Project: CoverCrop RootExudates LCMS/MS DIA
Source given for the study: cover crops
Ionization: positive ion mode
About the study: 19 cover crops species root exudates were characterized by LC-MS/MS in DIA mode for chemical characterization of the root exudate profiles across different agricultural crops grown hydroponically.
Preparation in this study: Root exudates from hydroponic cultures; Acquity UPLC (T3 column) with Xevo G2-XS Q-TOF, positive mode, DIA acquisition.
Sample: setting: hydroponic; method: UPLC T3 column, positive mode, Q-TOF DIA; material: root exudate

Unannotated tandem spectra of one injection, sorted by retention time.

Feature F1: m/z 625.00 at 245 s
Mass	Relative intensity
336.2263	999
565.2841	428
114.0915	195
337.2290	179
507.3145	152
619.4148	144
494.2839	142
380.3010	137
566.2878	107
249.1964	76

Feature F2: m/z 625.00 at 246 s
Mass	Relative intensity
336.2265	999
565.2846	587
380.3014	224
114.0918	200
337.2291	183
619.4150	149
566.2874	144
494.2840	137
521.2592	98
200.0713	96

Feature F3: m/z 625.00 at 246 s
Mass	Relative intensity
336.2265	999
565.2842	979
380.3018	365
566.2874	235
114.0916	218
619.4146	199
200.0709	192
494.2842	185
337.2292	184
606.3839	184

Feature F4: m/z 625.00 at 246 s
Mass	Relative intensity
565.2846	999
336.2269	528
380.3015	272
566.2881	261
606.3851	235
619.4138	219
494.2848	196
200.0717	193
114.0920	160
112.1129	146

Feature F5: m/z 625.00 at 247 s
Mass	Relative intensity
565.2841	999
619.4150	320
606.3844	284
494.2840	251
566.2874	243
336.2264	197
380.3017	183
112.1129	143
149.0241	141
200.0709	136

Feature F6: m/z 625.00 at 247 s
Mass	Relative intensity
565.2845	999
619.4161	468
494.2845	335
566.2881	264
606.3848	248
149.0238	172
620.4168	167
391.1945	162
475.3264	155
112.1127	137

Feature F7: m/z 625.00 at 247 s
Mass	Relative intensity
565.2844	999
619.4161	476
494.2843	359
566.2872	258
606.3839	209
475.3256	172
391.1948	168
620.4174	161
149.0240	146
506.2846	132

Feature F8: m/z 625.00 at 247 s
Mass	Relative intensity
565.2842	999
619.4155	311
494.2847	268
566.2871	249
475.3260	166
606.3843	157
391.1948	129
112.1130	115
620.4169	111
539.2684	110

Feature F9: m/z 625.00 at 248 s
Mass	Relative intensity
565.2840	999
566.2874	258
494.2850	168
619.4154	165
606.3845	127
475.3260	126
539.2672	101
506.2854	96
112.1127	95
391.1943	85

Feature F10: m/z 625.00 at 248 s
Mass	Relative intensity
565.2844	999
566.2879	254
475.3258	137
606.3846	122
539.2680	117
494.2841	115
461.2741	92
112.1125	83
619.4138	83
506.2848	79

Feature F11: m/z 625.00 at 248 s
Mass	Relative intensity
565.2843	999
566.2867	245
475.3266	211
606.3843	190
539.2673	165
461.2739	156
494.2843	109
524.2742	89
112.1124	88
149.0241	84

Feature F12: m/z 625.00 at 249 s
Mass	Relative intensity
565.2845	999
475.3265	478
539.2686	339
461.2737	335
606.3847	331
566.2869	256
524.2708	158
149.0240	153
609.3107	149
112.1129	146

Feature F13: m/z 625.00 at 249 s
Mass	Relative intensity
475.3259	999
565.2845	941
539.2674	647
606.3841	519
461.2734	515
524.2700	439
609.3105	397
525.2843	373
149.0236	298
112.1128	258

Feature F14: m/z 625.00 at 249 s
Mass	Relative intensity
475.3264	999
525.2866	954
539.2681	838
524.2688	691
606.3845	555
565.2833	457
609.3107	435
461.2733	400
149.0239	330
494.2838	277

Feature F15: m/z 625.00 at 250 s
Mass	Relative intensity
525.2877	999
539.2678	471
475.3257	332
524.2690	330
526.2914	220
606.3844	217
149.0240	157
494.2830	150
609.3109	150
451.2515	138

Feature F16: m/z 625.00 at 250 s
Mass	Relative intensity
525.2881	999
539.2672	323
526.2917	218
524.2684	122
494.2834	102
475.3264	89
606.3837	87
451.2508	85
149.0238	84
541.2636	81

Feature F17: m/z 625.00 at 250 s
Mass	Relative intensity
525.2885	999
539.2679	259
526.2920	221
541.2643	82
494.2839	67
133.0865	58
451.2516	57
540.2718	56
149.0244	54
506.2840	50

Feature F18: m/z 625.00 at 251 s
Mass	Relative intensity
525.2887	999
526.2925	227
539.2678	213
541.2635	82
133.0868	54
540.2711	45
149.0238	43
527.2948	43
494.2844	43
451.2514	42

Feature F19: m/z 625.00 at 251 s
Mass	Relative intensity
525.2886	999
526.2924	227
539.2681	162
541.2630	81
133.0864	54
377.2144	43
527.2934	42
451.2513	39
149.0242	39
540.2706	37

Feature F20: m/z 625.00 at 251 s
Mass	Relative intensity
525.2883	999
526.2922	228
539.2678	132
541.2628	82
133.0864	52
377.2143	49
527.2933	46
451.2507	38
435.2207	38
525.5201	36

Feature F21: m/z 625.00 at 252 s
Mass	Relative intensity
525.2888	999
526.2924	229
539.2678	112
541.2628	82
377.2149	57
133.0864	54
527.2941	45
435.2207	39
451.2518	38
525.5206	36

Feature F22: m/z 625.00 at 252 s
Mass	Relative intensity
525.2888	999
526.2923	226
539.2672	109
541.2629	84
377.2151	59
133.0862	50
527.2939	45
435.2203	41
451.2512	41
525.5206	36

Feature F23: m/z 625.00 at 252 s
Mass	Relative intensity
525.2883	999
526.2919	236
539.2671	107
541.2629	84
377.2149	65
133.0863	53
435.2198	52
527.2933	45
451.2509	45
391.1942	39

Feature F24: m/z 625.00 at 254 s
Mass	Relative intensity
525.2885	999
526.2918	221
539.2673	131
377.2150	108
407.2253	96
620.3993	96
541.2629	86
391.1942	81
149.0235	67
609.3099	57

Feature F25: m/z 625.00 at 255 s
Mass	Relative intensity
525.2879	999
149.0234	239
620.3989	233
391.1935	220
526.2914	217
377.2144	216
407.2247	196
609.3090	195
539.2670	179
435.2196	113

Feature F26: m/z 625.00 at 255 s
Mass	Relative intensity
525.2882	999
149.0235	979
609.3093	697
377.2147	668
391.1942	650
620.3989	624
365.1212	511
407.2250	367
421.2390	360
335.1105	337

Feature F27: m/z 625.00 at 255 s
Mass	Relative intensity
365.1209	999
149.0236	980
377.2145	728
609.3095	657
620.3990	499
391.1936	482
421.2400	346
121.0286	316
249.1101	276
204.9812	262

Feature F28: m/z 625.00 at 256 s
Mass	Relative intensity
365.1208	999
149.0236	530
377.2147	386
609.3093	326
620.3991	229
391.1938	185
121.0288	180
366.1246	170
204.9811	145
207.0658	129

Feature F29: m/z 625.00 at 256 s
Mass	Relative intensity
365.1210	999
149.0236	334
609.3094	205
377.2146	202
366.1247	181
620.3992	157
121.0288	112
204.9810	93
391.1941	87
207.0655	80

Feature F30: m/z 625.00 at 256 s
Mass	Relative intensity
365.1216	999
149.0237	267
366.1247	208
609.3095	158
620.3994	142
377.2146	110
121.0286	89
204.9809	71
207.0657	59
391.1943	53

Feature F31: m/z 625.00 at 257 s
Mass	Relative intensity
365.1210	999
149.0235	191
366.1254	143
620.3994	116
609.3093	115
121.0288	65
377.2142	57
204.9812	52
508.2992	42
207.0654	42

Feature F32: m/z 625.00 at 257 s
Mass	Relative intensity
365.1213	999
149.0236	159
366.1261	156
609.3094	106
620.3994	104
121.0287	53
204.9810	42
377.2147	42
391.1936	38
508.2988	37

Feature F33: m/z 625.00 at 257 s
Mass	Relative intensity
365.1210	999
366.1248	149
149.0235	149
609.3091	119
620.3990	93
121.0285	51
377.2143	42
204.9809	38
508.2988	36
391.1935	34

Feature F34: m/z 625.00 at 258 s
Mass	Relative intensity
365.1208	999
149.0235	146
366.1252	141
609.3089	135
620.3989	84
121.0286	51
508.2989	45
377.2143	43
204.9810	39
610.3125	37

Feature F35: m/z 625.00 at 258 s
Mass	Relative intensity
365.1209	999
149.0237	150
366.1245	150
609.3094	126
620.3994	77
508.2991	66
121.0288	53
204.9811	39
610.3134	36
377.2147	33

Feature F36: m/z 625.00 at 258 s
Mass	Relative intensity
365.1210	999
149.0236	148
366.1255	146
609.3094	90
508.2996	89
620.3994	86
121.0287	52
204.9812	38
207.0656	34
621.4022	29

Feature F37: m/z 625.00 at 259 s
Mass	Relative intensity
365.1214	999
366.1248	155
149.0236	141
620.3993	111
508.2995	97
609.3093	50
121.0287	49
621.4023	37
204.9812	35
207.0657	32

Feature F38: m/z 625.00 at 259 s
Mass	Relative intensity
365.1208	999
366.1252	144
620.3997	117
149.0236	108
508.2996	79
621.4030	39
285.1297	35
121.0287	35
207.0656	27
277.0689	25

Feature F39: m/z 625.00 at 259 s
Mass	Relative intensity
365.1210	999
366.1247	151
620.3993	109
149.0235	72
508.2995	61
285.1295	40
621.4030	36
301.0958	33
569.3115	28
277.0686	27

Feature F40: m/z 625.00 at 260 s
Mass	Relative intensity
365.1212	999
366.1262	152
569.3138	106
620.3999	62
149.0237	36
583.2940	32
277.0690	30
367.1292	29
570.3175	27
508.2993	26

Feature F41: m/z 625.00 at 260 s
Mass	Relative intensity
365.1210	999
569.3141	152
366.1241	141
620.3992	52
583.2935	37
570.3171	36
149.0237	30
277.0685	26
508.2997	23
129.0529	22

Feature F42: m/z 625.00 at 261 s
Mass	Relative intensity
365.1207	999
569.3145	199
366.1240	144
620.3995	55
570.3181	50
583.2938	41
508.2993	30
149.0236	29
585.2897	22
277.0688	22

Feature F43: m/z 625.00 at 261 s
Mass	Relative intensity
365.1208	999
569.3143	281
366.1243	142
620.3992	71
570.3176	70
508.2992	61
583.2930	45
149.0235	32
585.2883	30
615.1689	27

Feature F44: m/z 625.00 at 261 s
Mass	Relative intensity
365.1217	999
569.3147	994
508.2998	276
570.3181	247
620.3994	232
366.1249	204
583.2939	127
585.2891	107
149.0237	103
615.1691	98

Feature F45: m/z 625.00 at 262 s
Mass	Relative intensity
569.3146	999
365.1210	497
508.2997	280
570.3180	253
620.3995	222
583.2943	118
585.2888	105
149.0235	94
615.1686	92
204.9814	83

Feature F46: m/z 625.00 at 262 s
Mass	Relative intensity
569.3150	999
570.3182	251
620.3999	236
508.2998	232
365.1213	194
583.2940	116
585.2894	108
149.0237	108
615.1697	101
204.9814	98

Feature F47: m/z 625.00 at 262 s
Mass	Relative intensity
569.3151	999
570.3185	253
620.3999	245
508.3000	176
615.1694	128
149.0237	118
204.9813	109
585.2895	109
583.2940	105
365.1216	86

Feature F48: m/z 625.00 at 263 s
Mass	Relative intensity
569.3155	999
620.3998	238
615.1690	224
570.3188	222
508.2999	188
585.2890	145
149.0237	130
204.9812	121
583.2935	93
621.4028	78

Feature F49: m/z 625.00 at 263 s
Mass	Relative intensity
569.3144	999
570.3168	190
615.1683	189
508.2992	150
585.2881	137
620.3989	121
149.0236	79
204.9810	68
583.2931	54
616.1719	53

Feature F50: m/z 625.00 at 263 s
Mass	Relative intensity
569.3148	999
570.3185	214
615.1690	107
585.2890	105
508.2998	93
620.3995	61
571.3223	54
149.0239	44
583.2941	43
133.0865	40

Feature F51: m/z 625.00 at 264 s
Mass	Relative intensity
569.3143	999
570.3173	256
620.3986	140
583.2936	118
585.2889	108
508.2988	77
184.1332	72
615.1682	63
449.3096	60
571.3196	57

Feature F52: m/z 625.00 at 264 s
Mass	Relative intensity
569.3143	999
620.3989	272
570.3174	246
184.1330	168
583.2934	168
449.3094	139
227.0596	129
421.2403	118
311.1832	109
585.2885	102

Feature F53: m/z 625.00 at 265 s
Mass	Relative intensity
569.3143	999
184.1332	639
620.3988	522
449.3092	401
227.0597	349
421.2401	346
284.2224	320
166.1229	313
311.1829	310
363.0686	277

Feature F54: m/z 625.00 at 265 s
Mass	Relative intensity
184.1334	999
284.2227	482
166.1227	464
449.3093	433
421.2402	431
227.0598	427
363.0687	383
569.3143	370
620.3983	333
311.1834	333

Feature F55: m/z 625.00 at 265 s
Mass	Relative intensity
184.1333	999
421.2403	519
166.1229	496
284.2224	496
449.3091	480
227.0592	475
311.1829	414
363.0688	390
415.1640	329
435.2201	253

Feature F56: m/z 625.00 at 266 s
Mass	Relative intensity
184.1336	999
421.2405	891
449.3096	861
227.0592	748
311.1834	694
415.1642	545
284.2228	498
166.1228	476
363.0690	392
435.2204	370

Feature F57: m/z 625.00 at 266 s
Mass	Relative intensity
449.3095	999
421.2414	834
311.1834	642
227.0594	613
184.1333	453
415.1642	437
435.2201	347
451.2513	326
607.3680	249
450.3123	240

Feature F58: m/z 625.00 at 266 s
Mass	Relative intensity
449.3094	999
421.2404	606
311.1829	449
227.0595	396
451.2507	329
435.2199	300
415.1633	262
450.3118	228
465.2668	181
112.1123	175

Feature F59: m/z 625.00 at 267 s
Mass	Relative intensity
449.3095	999
421.2407	506
451.2511	376
311.1830	360
435.2200	315
227.0594	280
450.3129	230
465.2671	218
112.1123	204
273.1677	169

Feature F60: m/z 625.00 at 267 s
Mass	Relative intensity
449.3093	999
421.2410	539
435.2205	401
451.2511	376
311.1833	351
112.1121	305
465.2669	244
157.1338	241
450.3126	226
607.3673	214

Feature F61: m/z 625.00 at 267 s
Mass	Relative intensity
449.3096	999
421.2409	834
435.2208	577
112.1123	530
311.1832	492
157.1339	415
451.2507	325
607.3679	280
461.1635	280
273.1674	256

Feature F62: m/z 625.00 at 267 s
Mass	Relative intensity
421.2406	999
449.3088	626
435.2202	507
112.1122	441
311.1833	429
157.1335	315
461.1633	270
347.2041	257
607.3674	254
335.1101	253

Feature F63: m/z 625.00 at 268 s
Mass	Relative intensity
421.2408	999
435.2207	495
449.3085	397
311.1833	350
112.1124	327
461.1645	278
335.1104	255
347.2043	254
273.1679	226
422.2453	199

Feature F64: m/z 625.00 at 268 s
Mass	Relative intensity
421.2410	999
435.2210	530
449.3083	488
273.1678	350
311.1832	341
461.1640	323
335.1103	304
112.1124	291
347.2045	275
296.1477	257

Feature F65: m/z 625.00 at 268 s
Mass	Relative intensity
421.2409	999
449.3088	784
435.2206	599
273.1675	599
335.1103	411
461.1638	372
296.1473	355
613.3375	314
311.1826	300
347.2039	264

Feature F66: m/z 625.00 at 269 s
Mass	Relative intensity
449.3092	999
421.2408	857
613.3390	820
273.1673	806
335.1105	536
435.2199	525
296.1479	390
612.3202	343
461.1641	334
311.1831	244

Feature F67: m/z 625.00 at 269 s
Mass	Relative intensity
613.3395	999
273.1673	546
449.3091	497
421.2405	491
335.1098	409
435.2201	307
614.3429	269
296.1469	238
612.3199	219
461.1645	178

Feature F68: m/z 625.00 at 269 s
Mass	Relative intensity
613.3398	999
421.2409	366
273.1674	356
335.1102	293
614.3434	280
435.2198	214
449.3091	204
296.1476	164
461.1640	102
612.3200	96

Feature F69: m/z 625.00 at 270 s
Mass	Relative intensity
613.3401	999
421.2409	311
614.3442	274
273.1676	270
335.1104	189
435.2204	186
296.1472	104
449.3098	80
461.1641	67
615.3456	65

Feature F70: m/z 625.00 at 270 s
Mass	Relative intensity
613.3403	999
614.3443	266
421.2409	257
273.1680	233
435.2204	154
335.1109	122
296.1476	66
133.0865	65
615.3461	62
461.1643	50

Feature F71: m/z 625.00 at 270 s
Mass	Relative intensity
613.3407	999
614.3442	271
273.1680	211
421.2408	201
435.2202	120
335.1108	76
615.3456	63
133.0865	58
588.4096	52
591.3590	50

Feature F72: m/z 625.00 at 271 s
Mass	Relative intensity
613.3411	999
614.3445	271
273.1680	204
421.2411	166
435.2207	98
615.3461	63
133.0864	58
335.1106	54
588.4099	51
591.3595	49

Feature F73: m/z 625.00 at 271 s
Mass	Relative intensity
613.3407	999
614.3447	273
273.1678	204
421.2410	155
435.2203	75
615.3457	64
133.0864	56
591.3596	52
335.1105	47
149.0237	45

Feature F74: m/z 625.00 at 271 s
Mass	Relative intensity
613.3406	999
614.3442	270
273.1679	188
421.2408	119
615.3456	61
449.3094	56
133.0865	55
591.3588	50
435.2195	48
149.0240	45

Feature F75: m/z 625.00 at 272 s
Mass	Relative intensity
613.3408	999
614.3445	285
273.1676	141
615.3460	66
449.3094	60
421.2412	60
133.0864	55
591.3593	52
335.1103	38
613.5911	37

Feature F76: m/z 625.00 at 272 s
Mass	Relative intensity
613.3431	999
614.3470	272
273.1688	105
133.0866	68
615.3489	63
89.0602	62
591.3615	53
449.3119	53
613.5932	36
335.1121	36

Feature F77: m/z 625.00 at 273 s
Mass	Relative intensity
613.3411	999
614.3445	270
449.3101	155
273.1678	88
149.0240	64
615.3467	63
133.0868	63
337.2103	55
591.3591	52
539.3041	45

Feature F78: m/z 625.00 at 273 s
Mass	Relative intensity
613.3406	999
449.3098	370
614.3444	260
273.1676	148
149.0236	145
337.2098	144
205.0803	110
114.0915	102
207.0662	88
450.3128	84

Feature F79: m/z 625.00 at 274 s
Mass	Relative intensity
449.3103	999
613.3407	993
337.2103	545
149.0236	433
205.0799	350
273.1681	346
114.0915	328
614.3443	262
207.0669	262
450.3127	239

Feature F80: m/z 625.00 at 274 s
Mass	Relative intensity
449.3104	999
337.2100	588
149.0238	417
114.0917	327
273.1681	325
205.0806	292
613.3412	282
296.1476	241
207.0662	236
450.3129	233

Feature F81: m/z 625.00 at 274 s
Mass	Relative intensity
449.3099	999
149.0239	391
337.2098	380
273.1683	253
450.3129	244
114.0915	224
207.0660	205
296.1474	203
436.2778	156
205.0800	156

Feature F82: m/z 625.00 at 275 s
Mass	Relative intensity
449.3100	999
149.0236	280
450.3128	237
337.2095	189
296.1476	182
273.1676	181
207.0662	155
114.0914	132
293.1369	131
621.3835	117

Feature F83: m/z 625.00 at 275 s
Mass	Relative intensity
449.3101	999
450.3130	237
149.0237	212
296.1476	211
273.1676	165
621.3837	150
293.1369	127
465.2695	121
207.0658	117
337.2097	101

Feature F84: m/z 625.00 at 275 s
Mass	Relative intensity
449.3100	999
296.1476	302
450.3133	242
621.3834	210
149.0236	199
465.2685	172
273.1677	151
293.1364	125
207.0656	122
523.2728	98

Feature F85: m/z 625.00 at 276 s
Mass	Relative intensity
449.3098	999
296.1476	459
621.3839	358
465.2679	289
149.0235	240
450.3126	235
495.2786	180
479.2468	163
207.0663	162
273.1679	145

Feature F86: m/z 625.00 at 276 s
Mass	Relative intensity
449.3094	999
296.1476	761
465.2675	632
621.3834	599
149.0237	480
495.2778	378
479.2466	344
263.2119	312
163.1226	306
214.0868	306

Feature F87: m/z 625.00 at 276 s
Mass	Relative intensity
465.2673	999
149.0236	757
621.3838	732
296.1477	705
449.3085	567
495.2779	549
479.2471	475
200.0712	472
214.0871	410
207.0655	381

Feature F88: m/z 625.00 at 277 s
Mass	Relative intensity
465.2671	999
149.0239	723
200.0712	589
621.3832	571
495.2772	469
296.1477	423
479.2462	371
207.0654	317
214.0870	315
393.1883	310

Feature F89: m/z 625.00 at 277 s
Mass	Relative intensity
465.2672	999
149.0236	730
200.0711	715
621.3835	580
495.2778	557
479.2462	383
305.0999	359
296.1474	328
207.0656	266
214.0871	255

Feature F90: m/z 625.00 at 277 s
Mass	Relative intensity
200.0709	999
465.2673	960
149.0235	868
621.3835	791
495.2775	718
305.1002	521
479.2466	456
296.1479	360
448.2785	289
261.1314	287

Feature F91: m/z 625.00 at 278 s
Mass	Relative intensity
200.0712	999
149.0237	779
621.3840	732
465.2672	612
495.2781	521
305.1005	503
479.2469	430
448.2786	319
296.1477	302
261.1314	265

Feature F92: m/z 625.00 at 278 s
Mass	Relative intensity
200.0710	999
149.0236	737
621.3840	661
305.1000	490
465.2670	467
479.2469	420
448.2785	313
495.2771	297
285.1314	231
296.1473	211

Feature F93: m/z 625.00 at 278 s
Mass	Relative intensity
200.0710	999
149.0236	684
621.3835	544
465.2673	511
305.1001	476
479.2469	352
448.2790	251
285.1317	195
156.0819	176
622.3867	173

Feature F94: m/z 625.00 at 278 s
Mass	Relative intensity
200.0710	999
149.0236	727
465.2669	646
621.3832	502
305.0999	500
479.2462	300
448.2778	185
622.3867	161
156.0817	156
251.2126	154

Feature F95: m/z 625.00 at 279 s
Mass	Relative intensity
200.0710	999
149.0236	886
465.2672	825
305.0999	620
621.3839	564
479.2467	305
622.3860	182
466.2729	180
133.0867	178
207.0658	172

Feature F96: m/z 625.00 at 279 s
Mass	Relative intensity
149.0237	999
200.0712	833
465.2673	705
305.1003	680
621.3837	613
479.2469	265
622.3865	194
207.0656	172
133.0869	164
466.2720	163

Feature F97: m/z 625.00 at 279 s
Mass	Relative intensity
149.0237	999
200.0710	728
305.0999	703
621.3839	512
465.2673	503
479.2459	213
207.0655	164
622.3869	162
133.0861	141
341.1574	127

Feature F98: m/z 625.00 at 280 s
Mass	Relative intensity
149.0235	999
200.0710	742
305.1002	671
465.2674	407
621.3839	399
479.2469	179
207.0659	155
133.0862	147
622.3859	119
121.0288	110

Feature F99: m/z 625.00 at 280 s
Mass	Relative intensity
149.0234	999
200.0708	836
305.0998	686
465.2668	507
621.3837	355
479.2471	209
133.0861	199
207.0655	164
177.1090	135
201.0740	113

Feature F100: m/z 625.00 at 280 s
Mass	Relative intensity
149.0235	999
200.0710	839
465.2672	706
305.1002	639
621.3842	370
133.0863	309
479.2468	282
177.1079	256
207.0657	198
466.2716	157

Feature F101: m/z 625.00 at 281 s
Mass	Relative intensity
149.0237	999
465.2672	893
200.0711	659
305.1000	599
177.1062	430
479.2459	384
621.3837	371
133.0862	328
207.0653	232
466.2707	183

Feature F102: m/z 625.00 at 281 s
Mass	Relative intensity
149.0237	999
465.2674	957
305.1003	641
177.1045	634
479.2469	500
200.0711	437
621.3837	377
207.0656	289
133.0863	281
466.2712	192

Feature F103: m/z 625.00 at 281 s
Mass	Relative intensity
149.0236	999
465.2671	872
177.1032	785
305.0998	660
479.2465	529
621.3835	311
562.3937	308
200.0709	276
207.0655	276
195.1130	261

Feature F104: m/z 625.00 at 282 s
Mass	Relative intensity
149.0237	999
177.1030	875
465.2672	826
305.0999	690
479.2464	479
562.3939	425
195.1133	301
95.0242	286
207.0656	264
200.0712	220

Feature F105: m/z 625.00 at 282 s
Mass	Relative intensity
149.0236	999
177.1027	849
465.2670	820
305.0999	699
562.3938	399
479.2464	387
195.1132	317
95.0244	299
200.0710	252
207.0656	229

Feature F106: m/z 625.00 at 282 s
Mass	Relative intensity
149.0234	999
177.1025	791
465.2670	726
305.1001	722
200.0709	310
562.3938	305
479.2462	287
195.1132	278
95.0244	276
207.0661	219

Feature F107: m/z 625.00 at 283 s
Mass	Relative intensity
149.0235	999
177.1025	792
305.1000	676
465.2671	491
200.0709	369
95.0243	294
195.1132	278
479.2466	197
562.3937	193
207.0659	183

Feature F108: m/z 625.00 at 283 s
Mass	Relative intensity
149.0236	999
177.1026	974
305.1000	688
200.0710	451
195.1132	358
95.0243	353
465.2671	339
207.0657	186
479.2471	149
277.1913	148

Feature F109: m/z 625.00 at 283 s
Mass	Relative intensity
177.1025	999
149.0236	874
305.0999	627
200.0710	495
195.1131	356
95.0242	352
465.2673	185
207.0656	175
277.1915	149
247.0581	116

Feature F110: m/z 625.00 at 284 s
Mass	Relative intensity
177.1025	999
149.0235	978
305.0999	681
200.0709	621
195.1131	360
95.0242	353
207.0654	213
277.1916	151
337.2096	146
247.0581	128

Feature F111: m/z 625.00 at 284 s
Mass	Relative intensity
149.0237	999
177.1027	774
200.0710	763
305.1001	691
195.1132	286
95.0243	269
207.0658	210
562.3932	180
337.2099	166
184.1126	140

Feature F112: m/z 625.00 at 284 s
Mass	Relative intensity
200.0711	999
149.0237	883
305.1003	648
177.1027	492
562.3937	258
207.0659	204
184.1126	202
195.1131	180
95.0243	170
200.1435	162

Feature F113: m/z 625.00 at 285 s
Mass	Relative intensity
200.0708	999
149.0235	520
305.0997	376
562.3925	217
177.1024	198
184.1124	170
200.1432	152
207.0658	142
365.1934	139
201.0739	129

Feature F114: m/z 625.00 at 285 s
Mass	Relative intensity
200.0710	999
149.0236	265
305.1001	188
562.3934	165
201.0738	137
365.1936	129
184.1126	123
200.1434	106
207.0659	97
156.0810	92

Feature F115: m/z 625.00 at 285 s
Mass	Relative intensity
200.0712	999
149.0238	186
562.3943	139
201.0740	137
365.1938	137
305.1005	110
509.2934	93
156.0810	92
207.0662	86
184.1128	80

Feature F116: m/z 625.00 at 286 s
Mass	Relative intensity
200.0712	999
149.0237	192
562.3941	146
365.1939	138
201.0738	136
509.2938	116
305.1007	98
207.0659	91
539.3039	87
317.1941	86

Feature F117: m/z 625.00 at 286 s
Mass	Relative intensity
200.0710	999
149.0238	270
562.3930	184
509.2929	177
365.1935	143
453.1736	143
305.1002	130
201.0744	127
207.0656	126
539.3031	118

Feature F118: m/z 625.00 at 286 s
Mass	Relative intensity
200.0711	999
149.0237	393
509.2932	375
562.3934	314
453.1740	236
539.3030	230
305.1003	202
207.0659	191
365.1933	185
523.2723	159
